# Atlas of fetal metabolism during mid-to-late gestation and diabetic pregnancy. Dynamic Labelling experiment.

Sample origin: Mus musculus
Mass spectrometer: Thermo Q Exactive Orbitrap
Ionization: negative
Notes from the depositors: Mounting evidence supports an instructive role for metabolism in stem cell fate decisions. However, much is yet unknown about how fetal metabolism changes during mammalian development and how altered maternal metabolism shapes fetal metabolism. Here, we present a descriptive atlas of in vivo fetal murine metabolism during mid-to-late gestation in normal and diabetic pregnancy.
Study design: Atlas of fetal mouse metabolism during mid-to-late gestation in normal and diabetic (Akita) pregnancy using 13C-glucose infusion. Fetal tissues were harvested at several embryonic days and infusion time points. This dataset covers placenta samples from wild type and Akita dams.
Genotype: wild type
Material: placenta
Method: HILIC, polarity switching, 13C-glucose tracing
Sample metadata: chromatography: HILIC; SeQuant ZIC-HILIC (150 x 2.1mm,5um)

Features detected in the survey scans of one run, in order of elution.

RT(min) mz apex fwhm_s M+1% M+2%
15.08 280.9416 2.0e4 43 - -
15.08 428.8529 1.9e4 52 - -
15.08 591.7859 1.7e4 33 - -
15.08 411.8626 1.6e4 30 - -
15.08 530.8159 1.4e4 23 - -
15.08 652.7570 1.4e4 26 - -
15.08 312.8748 1.3e4 52 - -
15.08 298.9069 1.2e4 16 - -
15.08 528.8202 1.2e4 20 - -
15.08 178.0531 1.2e4 130 - -
15.08 600.7977 1.2e4 23 - -
15.13 359.8691 4.4e4 52 - -
15.13 331.8927 4.2e4 39 - -
15.13 488.8276 3.4e4 42 - -
15.13 210.0798 2.3e4 56 - -
15.13 166.0605 1.9e4 16 - -
15.13 774.7259 1.9e4 33 - -
15.13 376.8631 1.8e4 20 - -
15.13 644.7686 1.7e4 33 - -
15.13 437.8569 1.4e4 20 - -
15.13 595.7840 1.2e4 16 - -
15.13 160.9481 1.1e4 39 - -
15.13 431.8573 1.1e4 26 - -
15.13 346.8721 1.0e4 23 - -
15.19 558.7996 2.0e4 39 - -
15.19 596.7844 1.6e4 39 - -
15.19 637.7772 1.4e4 26 - -
15.19 655.7594 1.2e4 30 - -
15.25 456.8332 1.2e5 43 - -
15.25 628.7680 6.7e4 43 - -
15.25 562.7965 6.0e4 39 - -
15.25 372.8922 4.6e4 43 - -
15.25 306.9208 4.3e4 63 - -
15.25 695.8738 3.6e4 43 - -
15.25 465.8332 2.8e4 43 - -
15.25 662.7565 2.8e4 39 - -
15.25 594.7929 2.4e4 33 - -
15.25 735.8663 1.9e4 39 - -
15.25 505.8246 1.9e4 36 - -
15.25 332.9002 1.4e4 36 - -
